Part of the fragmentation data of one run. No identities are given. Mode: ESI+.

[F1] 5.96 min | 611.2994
mz:611.307 ab:1000; mz:365.135 ab:601; mz:423.198 ab:254; mz:227.125 ab:228; mz:239.125 ab:201; mz:95.080 ab:193; mz:437.223 ab:181; mz:149.054 ab:176; mz:133.081 ab:158; mz:89.054 ab:150; mz:209.151 ab:150; mz:307.227 ab:145; mz:337.103 ab:145; mz:211.086 ab:139; mz:135.090 ab:129; mz:601.334 ab:123; mz:273.111 ab:107; mz:493.284 ab:104; mz:295.194 ab:103; mz:399.227 ab:98; mz:433.193 ab:97; mz:177.106 ab:96; mz:422.979 ab:93; mz:527.862 ab:92; mz:593.295 ab:92; mz:146.099 ab:90; mz:181.117 ab:90; mz:189.140 ab:90; mz:221.135 ab:90; mz:157.088 ab:89; mz:263.084 ab:89; mz:277.073 ab:87; mz:197.134 ab:86; mz:324.896 ab:83; mz:441.190 ab:82; mz:336.193 ab:81

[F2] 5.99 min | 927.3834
mz:927.382 ab:1000; mz:923.013 ab:138; mz:868.365 ab:127; mz:867.358 ab:79; mz:924.012 ab:78; mz:486.254 ab:59; mz:112.046 ab:47; mz:433.258 ab:42; mz:807.341 ab:40; mz:925.358 ab:40; mz:918.688 ab:39; mz:134.107 ab:38; mz:170.104 ab:38; mz:203.107 ab:38; mz:238.137 ab:36; mz:263.161 ab:36; mz:317.167 ab:36; mz:518.393 ab:35; mz:121.092 ab:33; mz:127.026 ab:33; mz:652.750 ab:33; mz:528.224 ab:33; mz:567.383 ab:33; mz:350.893 ab:32; mz:425.266 ab:32; mz:613.303 ab:31; mz:151.105 ab:31; mz:154.094 ab:31; mz:302.176 ab:30; mz:869.384 ab:30; mz:528.167 ab:30; mz:117.067 ab:30; mz:316.282 ab:30; mz:597.363 ab:30; mz:404.244 ab:29; mz:485.238 ab:29

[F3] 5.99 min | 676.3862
mz:365.134 ab:1000; mz:337.103 ab:647; mz:366.137 ab:115; mz:163.072 ab:108; mz:338.108 ab:84; mz:149.056 ab:77; mz:227.127 ab:57; mz:335.212 ab:51; mz:333.197 ab:38; mz:605.337 ab:26; mz:133.083 ab:24; mz:245.131 ab:23

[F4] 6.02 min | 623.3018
mz:307.090 ab:1000; mz:337.102 ab:856; mz:623.295 ab:553; mz:338.103 ab:172; mz:307.190 ab:168; mz:307.145 ab:149; mz:137.056 ab:145; mz:355.229 ab:125; mz:366.133 ab:119; mz:435.232 ab:118; mz:195.108 ab:113; mz:124.077 ab:111; mz:437.205 ab:111; mz:177.106 ab:110; mz:365.137 ab:108; mz:379.112 ab:107; mz:345.109 ab:106; mz:303.135 ab:103; mz:144.060 ab:97; mz:207.090 ab:96; mz:366.215 ab:95; mz:99.040 ab:93; mz:347.149 ab:93; mz:435.200 ab:93; mz:295.229 ab:92; mz:566.314 ab:92; mz:439.268 ab:91; mz:588.396 ab:91; mz:297.255 ab:88; mz:389.232 ab:85; mz:243.098 ab:84; mz:178.084 ab:81; mz:192.015 ab:81; mz:239.146 ab:80; mz:359.128 ab:80; mz:547.291 ab:80

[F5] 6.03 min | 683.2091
mz:337.102 ab:1000; mz:217.045 ab:299; mz:365.136 ab:235; mz:338.105 ab:218; mz:369.090 ab:196; mz:366.138 ab:193; mz:335.218 ab:71; mz:218.045 ab:66; mz:367.138 ab:55; mz:370.089 ab:53; mz:337.228 ab:47; mz:366.096 ab:43; mz:365.098 ab:37; mz:149.058 ab:36; mz:341.196 ab:35; mz:681.337 ab:34; mz:336.217 ab:34; mz:680.452 ab:23

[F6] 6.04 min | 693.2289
mz:337.103 ab:1000; mz:379.112 ab:203; mz:338.102 ab:203; mz:335.229 ab:95; mz:217.043 ab:77; mz:133.083 ab:74; mz:365.134 ab:70; mz:381.166 ab:67; mz:381.132 ab:63; mz:349.192 ab:62; mz:351.081 ab:56; mz:163.070 ab:50; mz:339.112 ab:48; mz:347.183 ab:48; mz:369.089 ab:40; mz:355.181 ab:39; mz:380.129 ab:39; mz:195.117 ab:38; mz:335.189 ab:36; mz:365.094 ab:35; mz:175.094 ab:33; mz:337.204 ab:32; mz:149.058 ab:31; mz:183.097 ab:31; mz:422.675 ab:29; mz:251.095 ab:29; mz:261.112 ab:29; mz:173.077 ab:29; mz:212.088 ab:29; mz:367.134 ab:29; mz:193.113 ab:28; mz:210.133 ab:28; mz:559.221 ab:28; mz:269.130 ab:28; mz:363.227 ab:28; mz:336.222 ab:28

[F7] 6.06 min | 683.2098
mz:337.101 ab:1000; mz:365.135 ab:371; mz:366.139 ab:351; mz:217.044 ab:326; mz:369.089 ab:282; mz:338.103 ab:272; mz:437.189 ab:181; mz:367.137 ab:124; mz:335.217 ab:87; mz:365.099 ab:58; mz:366.099 ab:56; mz:370.099 ab:48; mz:339.106 ab:47; mz:336.217 ab:42; mz:337.234 ab:40; mz:133.083 ab:38; mz:365.207 ab:30; mz:369.226 ab:30; mz:681.342 ab:29; mz:267.152 ab:28; mz:149.063 ab:28; mz:335.184 ab:25; mz:445.240 ab:25; mz:337.174 ab:24; mz:177.108 ab:23; mz:371.192 ab:23; mz:117.033 ab:22; mz:269.127 ab:22; mz:340.106 ab:21; mz:105.029 ab:21; mz:301.069 ab:20

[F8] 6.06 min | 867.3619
mz:867.360 ab:1000; mz:807.336 ab:269; mz:453.167 ab:259; mz:437.191 ab:151; mz:454.176 ab:76; mz:451.271 ab:71; mz:177.111 ab:65; mz:221.132 ab:59; mz:179.084 ab:53; mz:369.085 ab:53; mz:305.185 ab:48; mz:808.357 ab:48; mz:677.253 ab:42; mz:426.228 ab:40; mz:204.144 ab:38; mz:279.184 ab:37; mz:193.097 ab:35; mz:747.336 ab:33; mz:306.193 ab:33; mz:212.109 ab:32; mz:133.062 ab:32; mz:449.859 ab:32; mz:566.350 ab:32; mz:692.705 ab:32; mz:238.134 ab:31; mz:295.083 ab:31; mz:865.518 ab:31; mz:635.317 ab:30; mz:455.187 ab:30; mz:281.178 ab:29; mz:151.109 ab:29; mz:523.217 ab:29; mz:820.832 ab:29; mz:207.097 ab:29; mz:307.186 ab:29; mz:600.988 ab:29

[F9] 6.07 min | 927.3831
mz:927.383 ab:1000; mz:867.364 ab:160; mz:868.366 ab:72; mz:437.196 ab:32; mz:807.345 ab:32; mz:365.206 ab:31; mz:426.231 ab:27; mz:923.010 ab:24; mz:366.213 ab:23; mz:808.346 ab:22; mz:425.228 ab:19; mz:306.193 ab:16; mz:486.254 ab:16; mz:485.250 ab:15; mz:305.192 ab:15; mz:248.148 ab:14; mz:666.313 ab:14; mz:167.086 ab:14; mz:545.276 ab:13; mz:869.375 ab:12; mz:157.098 ab:11; mz:384.223 ab:11; mz:384.176 ab:11; mz:924.023 ab:10; mz:244.135 ab:10; mz:487.255 ab:9; mz:444.243 ab:9; mz:515.363 ab:9; mz:366.139 ab:8; mz:226.070 ab:8; mz:143.076 ab:8; mz:182.104 ab:8; mz:923.435 ab:8; mz:133.081 ab:8; mz:208.132 ab:8; mz:177.103 ab:8

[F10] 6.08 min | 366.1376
mz:149.057 ab:1000; mz:105.029 ab:885; mz:134.981 ab:139; mz:217.045 ab:137; mz:181.049 ab:111; mz:95.046 ab:97; mz:152.996 ab:97; mz:136.920 ab:94; mz:161.964 ab:91; mz:183.071 ab:91; mz:322.279 ab:90; mz:233.128 ab:82; mz:139.033 ab:77; mz:107.079 ab:76; mz:268.305 ab:75; mz:84.953 ab:74; mz:180.983 ab:73; mz:263.157 ab:70; mz:181.093 ab:68; mz:208.164 ab:68; mz:359.259 ab:68; mz:115.999 ab:66; mz:157.101 ab:66; mz:276.939 ab:66; mz:209.115 ab:64; mz:190.942 ab:64; mz:209.061 ab:64; mz:208.960 ab:62; mz:195.062 ab:61; mz:292.146 ab:61; mz:301.128 ab:60; mz:119.080 ab:59; mz:157.061 ab:59; mz:117.064 ab:58; mz:237.089 ab:58; mz:305.165 ab:57

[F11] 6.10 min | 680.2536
mz:365.134 ab:1000; mz:337.102 ab:519; mz:366.138 ab:217; mz:338.109 ab:99; mz:437.192 ab:46; mz:341.194 ab:39; mz:367.143 ab:38; mz:337.240 ab:27; mz:133.082 ab:27; mz:149.056 ab:26; mz:369.089 ab:21

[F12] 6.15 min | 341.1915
mz:105.029 ab:1000; mz:163.071 ab:488; mz:190.949 ab:373; mz:106.030 ab:184; mz:172.937 ab:156; mz:174.974 ab:142; mz:341.189 ab:97; mz:208.962 ab:89; mz:154.923 ab:83; mz:315.677 ab:80; mz:79.061 ab:79; mz:285.135 ab:79; mz:107.042 ab:72; mz:229.060 ab:65; mz:298.135 ab:61; mz:166.036 ab:59; mz:192.994 ab:58; mz:163.033 ab:57; mz:166.076 ab:56; mz:163.126 ab:56; mz:112.981 ab:55; mz:126.090 ab:52; mz:267.089 ab:51; mz:227.181 ab:50; mz:120.948 ab:50; mz:298.018 ab:50; mz:217.100 ab:48; mz:95.011 ab:48; mz:136.919 ab:48; mz:215.183 ab:48; mz:289.126 ab:48; mz:177.090 ab:47; mz:123.074 ab:46; mz:192.862 ab:46; mz:133.027 ab:45; mz:137.111 ab:45

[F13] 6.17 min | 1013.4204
mz:1013.418 ab:1000; mz:953.397 ab:53; mz:512.273 ab:44; mz:954.406 ab:41; mz:392.223 ab:40; mz:451.249 ab:32; mz:572.289 ab:32; mz:511.266 ab:31; mz:872.395 ab:31; mz:452.248 ab:29; mz:391.227 ab:23; mz:893.382 ab:22; mz:573.279 ab:21; mz:932.425 ab:21; mz:956.405 ab:19; mz:1009.459 ab:17; mz:571.287 ab:17; mz:955.403 ab:16; mz:573.331 ab:16; mz:752.350 ab:16; mz:933.429 ab:15; mz:453.248 ab:14; mz:195.094 ab:14; mz:633.309 ab:13; mz:95.044 ab:12; mz:437.109 ab:12; mz:647.311 ab:11; mz:894.370 ab:11; mz:267.124 ab:11; mz:365.136 ab:11; mz:331.199 ab:11; mz:1010.470 ab:11; mz:589.993 ab:10; mz:135.071 ab:10; mz:513.268 ab:10; mz:375.286 ab:10

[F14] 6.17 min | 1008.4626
mz:511.265 ab:1000; mz:451.243 ab:780; mz:571.289 ab:761; mz:1008.463 ab:523; mz:391.224 ab:501; mz:871.397 ab:448; mz:572.287 ab:425; mz:631.308 ab:356; mz:331.204 ab:332; mz:691.326 ab:305; mz:872.406 ab:302; mz:392.228 ab:280; mz:811.380 ab:265; mz:512.267 ab:254; mz:953.402 ab:245; mz:452.254 ab:241; mz:931.429 ab:195; mz:751.356 ab:191; mz:632.311 ab:159; mz:812.376 ab:153; mz:273.162 ab:129; mz:453.251 ab:114; mz:752.363 ab:107; mz:261.159 ab:105; mz:932.435 ab:100; mz:409.230 ab:98; mz:649.322 ab:98; mz:529.284 ab:96; mz:692.336 ab:94; mz:469.255 ab:94; mz:289.187 ab:93; mz:133.096 ab:91; mz:251.133 ab:90; mz:873.400 ab:89; mz:219.112 ab:89; mz:650.331 ab:80

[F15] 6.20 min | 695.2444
mz:381.129 ab:1000; mz:382.131 ab:214; mz:337.103 ab:113; mz:335.214 ab:35; mz:383.134 ab:29; mz:338.110 ab:29

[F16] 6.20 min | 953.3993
mz:953.394 ab:1000; mz:381.128 ab:94; mz:635.335 ab:88; mz:511.264 ab:80; mz:452.256 ab:72; mz:392.236 ab:69; mz:893.369 ab:68; mz:689.298 ab:65; mz:97.063 ab:56; mz:451.244 ab:55; mz:559.390 ab:53; mz:763.828 ab:53; mz:500.935 ab:49; mz:775.867 ab:47; mz:445.168 ab:46; mz:521.245 ab:45; mz:639.335 ab:45; mz:245.047 ab:44; mz:435.175 ab:44; mz:336.219 ab:43; mz:149.091 ab:43; mz:895.408 ab:43; mz:207.105 ab:42; mz:129.045 ab:42; mz:447.244 ab:42; mz:793.458 ab:42; mz:617.880 ab:41; mz:479.194 ab:40; mz:636.418 ab:40; mz:458.227 ab:40; mz:562.328 ab:40; mz:603.016 ab:40; mz:292.197 ab:39; mz:364.191 ab:39; mz:456.925 ab:39; mz:357.144 ab:39

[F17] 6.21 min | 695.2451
mz:381.129 ab:1000; mz:382.132 ab:274; mz:337.101 ab:120; mz:335.219 ab:58; mz:383.135 ab:45

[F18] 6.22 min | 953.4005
mz:953.399 ab:1000; mz:639.306 ab:103; mz:452.248 ab:89; mz:894.375 ab:81; mz:893.404 ab:71; mz:157.101 ab:65; mz:512.271 ab:60; mz:313.128 ab:58; mz:639.268 ab:57; mz:506.589 ab:56; mz:511.268 ab:56; mz:584.256 ab:56; mz:455.306 ab:55; mz:271.167 ab:52; mz:381.135 ab:52; mz:343.230 ab:50; mz:815.403 ab:50; mz:635.361 ab:49; mz:239.128 ab:47; mz:800.762 ab:47; mz:834.382 ab:47; mz:893.336 ab:47; mz:331.200 ab:46; mz:176.031 ab:46; mz:733.784 ab:45; mz:284.185 ab:45; mz:367.161 ab:43; mz:423.337 ab:43; mz:676.244 ab:43; mz:871.399 ab:43; mz:297.158 ab:43; mz:390.222 ab:42; mz:763.114 ab:42; mz:895.411 ab:42; mz:637.204 ab:41; mz:640.330 ab:41

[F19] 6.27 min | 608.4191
mz:357.277 ab:1000; mz:358.280 ab:271; mz:449.258 ab:104; mz:431.244 ab:89; mz:412.272 ab:85; mz:365.133 ab:83; mz:608.419 ab:83; mz:426.317 ab:77; mz:195.134 ab:59; mz:337.103 ab:56; mz:421.278 ab:52; mz:590.409 ab:48; mz:412.779 ab:47; mz:359.289 ab:46; mz:403.773 ab:44; mz:275.196 ab:42; mz:467.267 ab:41; mz:339.271 ab:36; mz:133.084 ab:33; mz:221.149 ab:33; mz:154.083 ab:33; mz:267.153 ab:31; mz:599.910 ab:30; mz:425.339 ab:29; mz:366.138 ab:29; mz:338.111 ab:28; mz:396.312 ab:28; mz:571.352 ab:27; mz:142.085 ab:27; mz:245.151 ab:26; mz:450.262 ab:26; mz:357.383 ab:26; mz:149.127 ab:26; mz:247.168 ab:26; mz:175.146 ab:25; mz:605.405 ab:25

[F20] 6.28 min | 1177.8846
mz:357.277 ab:1000; mz:785.591 ab:721; mz:375.287 ab:401; mz:786.594 ab:394; mz:358.280 ab:261; mz:376.291 ab:103; mz:787.599 ab:95; mz:767.580 ab:82; mz:768.585 ab:63; mz:393.296 ab:59; mz:359.282 ab:44; mz:339.265 ab:42

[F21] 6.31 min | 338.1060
mz:338.105 ab:1000; mz:321.251 ab:826; mz:105.027 ab:811; mz:145.082 ab:581; mz:215.020 ab:481; mz:219.009 ab:455; mz:97.022 ab:426; mz:119.078 ab:374; mz:189.123 ab:374; mz:163.108 ab:355; mz:160.990 ab:352; mz:136.046 ab:329; mz:81.062 ab:311; mz:201.001 ab:307; mz:199.015 ab:300; mz:156.084 ab:293; mz:149.054 ab:285; mz:152.114 ab:278; mz:200.122 ab:263; mz:181.032 ab:259; mz:239.005 ab:256; mz:249.040 ab:252; mz:177.126 ab:248; mz:206.004 ab:248; mz:261.108 ab:248; mz:281.194 ab:244; mz:147.121 ab:237; mz:131.081 ab:230; mz:260.075 ab:230; mz:253.082 ab:226; mz:135.075 ab:222; mz:199.250 ab:222; mz:83.043 ab:211

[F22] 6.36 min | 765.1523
mz:469.045 ab:1000; mz:451.037 ab:382; mz:470.051 ab:192; mz:149.056 ab:148; mz:452.036 ab:90; mz:471.050 ab:63; mz:389.089 ab:62; mz:337.111 ab:40; mz:669.333 ab:39; mz:453.034 ab:27; mz:133.082 ab:22

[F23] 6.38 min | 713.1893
mz:399.072 ab:1000; mz:417.083 ab:680; mz:400.079 ab:195; mz:418.085 ab:176; mz:149.056 ab:144; mz:337.103 ab:74; mz:411.052 ab:68; mz:389.091 ab:55; mz:399.197 ab:49; mz:401.081 ab:49; mz:338.110 ab:38; mz:419.090 ab:34; mz:357.276 ab:34; mz:281.246 ab:32; mz:150.059 ab:30; mz:371.075 ab:27; mz:420.064 ab:27; mz:402.058 ab:26; mz:709.464 ab:24; mz:215.015 ab:22

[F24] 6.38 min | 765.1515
mz:469.046 ab:1000; mz:451.037 ab:321; mz:470.049 ab:193; mz:149.057 ab:93; mz:471.045 ab:75; mz:337.100 ab:69; mz:452.040 ab:58; mz:669.331 ab:34; mz:453.034 ab:26; mz:397.312 ab:25; mz:389.086 ab:24; mz:371.081 ab:23

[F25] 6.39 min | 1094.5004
mz:597.303 ab:1000; mz:657.324 ab:750; mz:537.285 ab:481; mz:897.413 ab:454; mz:1094.511 ab:422; mz:717.342 ab:390; mz:658.317 ab:375; mz:957.438 ab:313; mz:477.263 ab:289; mz:478.269 ab:200; mz:598.312 ab:199; mz:1017.453 ab:190; mz:777.377 ab:187; mz:538.284 ab:179; mz:958.424 ab:154; mz:358.228 ab:153; mz:1018.438 ab:150; mz:838.395 ab:138; mz:718.348 ab:136; mz:417.239 ab:135; mz:435.244 ab:132; mz:357.227 ab:130; mz:959.449 ab:129; mz:337.103 ab:128; mz:778.387 ab:115; mz:837.386 ab:115; mz:779.248 ab:113; mz:899.404 ab:112; mz:167.084 ab:107; mz:519.229 ab:107; mz:457.200 ab:104; mz:375.243 ab:102; mz:266.154 ab:101; mz:498.339 ab:100; mz:1019.463 ab:99; mz:779.411 ab:96

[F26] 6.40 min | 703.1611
mz:407.056 ab:1000; mz:149.057 ab:515; mz:409.052 ab:373; mz:389.047 ab:300; mz:408.058 ab:145; mz:391.045 ab:88; mz:337.102 ab:57; mz:163.071 ab:50; mz:389.271 ab:47; mz:177.109 ab:46; mz:133.081 ab:41; mz:285.056 ab:36; mz:389.218 ab:33; mz:105.030 ab:32; mz:197.007 ab:31; mz:383.156 ab:27; mz:390.050 ab:26; mz:389.185 ab:25; mz:425.069 ab:25; mz:393.232 ab:25; mz:229.218 ab:25; mz:392.056 ab:24; mz:369.229 ab:24; mz:410.056 ab:23; mz:358.103 ab:23; mz:391.225 ab:23; mz:273.241 ab:22; mz:371.085 ab:22

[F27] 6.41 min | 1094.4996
mz:537.282 ab:1000; mz:597.316 ab:708; mz:957.430 ab:691; mz:1094.508 ab:472; mz:1017.459 ab:417; mz:837.385 ab:395; mz:897.407 ab:386; mz:718.359 ab:357; mz:658.326 ab:334; mz:898.408 ab:326; mz:657.331 ab:318; mz:898.443 ab:286; mz:777.371 ab:261; mz:477.258 ab:260; mz:1039.434 ab:254; mz:838.376 ab:234; mz:958.439 ab:223; mz:778.369 ab:205; mz:375.284 ab:194; mz:598.301 ab:191; mz:717.372 ab:191; mz:777.441 ab:189; mz:775.763 ab:188; mz:207.112 ab:185; mz:777.250 ab:185; mz:520.673 ab:169; mz:96.047 ab:165; mz:533.280 ab:165; mz:1040.440 ab:163; mz:776.428 ab:161; mz:538.249 ab:157; mz:675.329 ab:154; mz:304.172 ab:152; mz:800.850 ab:148; mz:183.116 ab:146; mz:417.239 ab:146

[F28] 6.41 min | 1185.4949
mz:1185.500 ab:1000; mz:337.110 ab:66; mz:563.285 ab:55; mz:1181.540 ab:54; mz:1126.478 ab:53; mz:744.372 ab:43; mz:789.084 ab:41; mz:743.369 ab:34; mz:341.193 ab:33; mz:235.137 ab:32; mz:623.329 ab:32; mz:731.185 ab:32; mz:569.510 ab:31; mz:575.261 ab:31; mz:344.309 ab:31; mz:754.693 ab:30; mz:301.085 ab:30; mz:789.289 ab:30; mz:874.545 ab:30; mz:1103.495 ab:30; mz:409.101 ab:28; mz:444.262 ab:28; mz:508.356 ab:28; mz:342.687 ab:27; mz:555.378 ab:27; mz:564.301 ab:27; mz:494.182 ab:27; mz:147.078 ab:27; mz:253.141 ab:27; mz:282.273 ab:26; mz:903.341 ab:26; mz:428.099 ab:26; mz:1180.521 ab:26; mz:503.225 ab:25; mz:1024.281 ab:25; mz:1082.384 ab:25

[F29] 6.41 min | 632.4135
mz:149.056 ab:1000; mz:318.298 ab:685; mz:337.103 ab:219; mz:300.289 ab:153; mz:321.126 ab:134; mz:227.125 ab:109; mz:150.060 ab:102; mz:282.277 ab:101; mz:338.104 ab:90; mz:319.303 ab:87; mz:283.284 ab:41; mz:301.291 ab:35; mz:209.117 ab:34; mz:105.025 ab:33; mz:319.188 ab:30; mz:319.229 ab:27; mz:87.039 ab:26; mz:387.233 ab:26; mz:265.251 ab:26; mz:89.056 ab:24; mz:320.121 ab:24; mz:322.133 ab:23; mz:193.153 ab:22; mz:317.132 ab:22; mz:326.104 ab:21; mz:245.215 ab:21; mz:314.237 ab:21; mz:318.242 ab:21; mz:169.122 ab:20

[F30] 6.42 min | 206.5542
mz:105.029 ab:1000; mz:197.008 ab:723; mz:160.986 ab:408; mz:202.011 ab:346; mz:178.998 ab:286; mz:183.997 ab:202; mz:199.007 ab:142; mz:91.047 ab:124; mz:106.034 ab:113; mz:165.992 ab:106; mz:199.043 ab:99; mz:148.979 ab:91; mz:77.036 ab:83; mz:165.025 ab:79; mz:198.016 ab:77; mz:161.011 ab:64; mz:150.061 ab:54; mz:161.989 ab:53; mz:149.110 ab:52; mz:175.006 ab:46

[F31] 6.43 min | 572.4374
mz:337.102 ab:1000; mz:261.108 ab:371; mz:149.057 ab:136; mz:338.104 ab:102; mz:133.083 ab:99; mz:313.272 ab:52; mz:105.029 ab:47; mz:191.103 ab:38; mz:107.078 ab:30; mz:245.137 ab:26; mz:209.119 ab:26; mz:334.092 ab:26; mz:217.120 ab:25; mz:225.143 ab:25; mz:131.083 ab:23; mz:257.111 ab:22; mz:191.146 ab:22; mz:221.137 ab:21; mz:259.092 ab:21; mz:399.194 ab:21; mz:201.144 ab:20; mz:254.093 ab:20; mz:283.058 ab:20

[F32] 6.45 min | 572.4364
mz:337.102 ab:1000; mz:261.107 ab:364; mz:338.106 ab:121; mz:149.057 ab:120; mz:177.108 ab:80; mz:313.272 ab:72; mz:259.090 ab:62; mz:334.096 ab:46; mz:133.081 ab:45; mz:217.128 ab:40; mz:150.059 ab:34; mz:227.124 ab:28; mz:85.097 ab:28; mz:221.139 ab:28; mz:369.224 ab:28; mz:555.417 ab:27; mz:215.149 ab:25; mz:249.142 ab:23; mz:105.030 ab:23; mz:109.061 ab:22; mz:244.101 ab:21

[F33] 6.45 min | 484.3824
mz:149.056 ab:1000; mz:459.127 ab:514; mz:105.029 ab:488; mz:326.105 ab:279; mz:460.128 ab:229; mz:355.100 ab:208; mz:329.084 ab:118; mz:461.128 ab:111; mz:150.059 ab:109; mz:327.106 ab:87; mz:356.102 ab:81; mz:106.033 ab:81; mz:225.058 ab:80; mz:303.069 ab:63; mz:330.086 ab:48; mz:357.102 ab:48; mz:311.074 ab:38; mz:199.043 ab:32; mz:207.046 ab:31; mz:251.074 ab:30; mz:267.050 ab:29; mz:269.084 ab:27; mz:462.130 ab:26; mz:226.060 ab:25; mz:331.082 ab:25; mz:477.137 ab:22

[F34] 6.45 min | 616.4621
mz:282.277 ab:1000; mz:252.264 ab:162; mz:283.280 ab:159; mz:300.291 ab:87; mz:337.102 ab:86; mz:599.438 ab:44; mz:149.057 ab:41; mz:177.112 ab:40; mz:227.126 ab:39; mz:264.267 ab:39; mz:133.083 ab:37; mz:253.268 ab:36; mz:89.055 ab:34; mz:334.092 ab:30; mz:173.115 ab:29; mz:245.069 ab:27; mz:183.119 ab:25; mz:299.162 ab:24; mz:459.277 ab:23; mz:616.453 ab:22; mz:265.251 ab:21; mz:304.194 ab:21; mz:371.229 ab:21

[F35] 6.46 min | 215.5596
mz:105.029 ab:1000; mz:197.011 ab:791; mz:160.988 ab:544; mz:178.998 ab:433; mz:202.016 ab:231; mz:147.982 ab:220; mz:165.991 ab:202; mz:199.046 ab:112; mz:198.006 ab:102; mz:86.091 ab:100; mz:118.033 ab:96; mz:184.008 ab:96; mz:107.081 ab:84; mz:207.027 ab:71; mz:173.106 ab:70; mz:116.997 ab:68; mz:201.983 ab:68; mz:196.840 ab:63

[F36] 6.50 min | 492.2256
mz:334.094 ab:1000; mz:149.056 ab:199; mz:489.339 ab:144; mz:335.096 ab:104; mz:475.103 ab:99; mz:105.029 ab:88; mz:490.342 ab:73; mz:371.077 ab:65; mz:476.110 ab:40; mz:150.059 ab:33; mz:285.059 ab:31; mz:326.158 ab:25

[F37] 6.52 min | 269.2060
mz:105.030 ab:1000; mz:149.056 ab:814; mz:158.187 ab:155; mz:156.170 ab:151; mz:244.017 ab:80; mz:121.097 ab:68; mz:179.001 ab:68; mz:95.012 ab:66; mz:143.086 ab:65; mz:202.016 ab:63; mz:215.029 ab:63; mz:150.049 ab:59; mz:184.032 ab:55; mz:153.067 ab:54; mz:145.103 ab:53; mz:190.957 ab:52; mz:173.018 ab:51

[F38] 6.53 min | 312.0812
mz:149.056 ab:1000; mz:105.029 ab:498

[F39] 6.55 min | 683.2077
mz:233.075 ab:1000; mz:353.097 ab:788; mz:365.133 ab:159; mz:366.137 ab:130; mz:354.101 ab:126; mz:234.079 ab:112; mz:337.101 ab:74; mz:338.105 ab:56; mz:387.076 ab:49; mz:367.138 ab:33; mz:149.056 ab:30; mz:371.098 ab:27; mz:405.086 ab:27; mz:369.065 ab:24; mz:339.107 ab:23; mz:355.102 ab:21

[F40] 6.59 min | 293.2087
mz:293.206 ab:1000; mz:121.058 ab:451; mz:215.020 ab:418; mz:95.045 ab:255; mz:249.060 ab:240; mz:177.125 ab:217; mz:197.009 ab:215; mz:199.038 ab:188; mz:149.093 ab:187; mz:107.079 ab:154; mz:160.986 ab:151; mz:165.003 ab:135; mz:108.058 ab:127; mz:163.011 ab:125; mz:216.024 ab:125; mz:237.156 ab:125; mz:181.036 ab:124; mz:109.059 ab:119; mz:81.071 ab:118; mz:226.063 ab:117; mz:216.085 ab:115; mz:128.054 ab:113; mz:109.095 ab:112; mz:122.063 ab:112; mz:209.039 ab:112; mz:213.046 ab:112; mz:95.075 ab:111; mz:118.072 ab:106; mz:92.051 ab:105; mz:146.995 ab:103; mz:156.098 ab:97; mz:227.055 ab:95; mz:149.127 ab:93; mz:107.044 ab:90; mz:164.126 ab:90; mz:105.063 ab:89

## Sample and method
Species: Homo sapiens
Mass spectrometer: maXis
Study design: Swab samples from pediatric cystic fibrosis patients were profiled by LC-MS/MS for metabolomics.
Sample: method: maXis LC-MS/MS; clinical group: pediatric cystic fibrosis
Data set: Pediatric CF samples
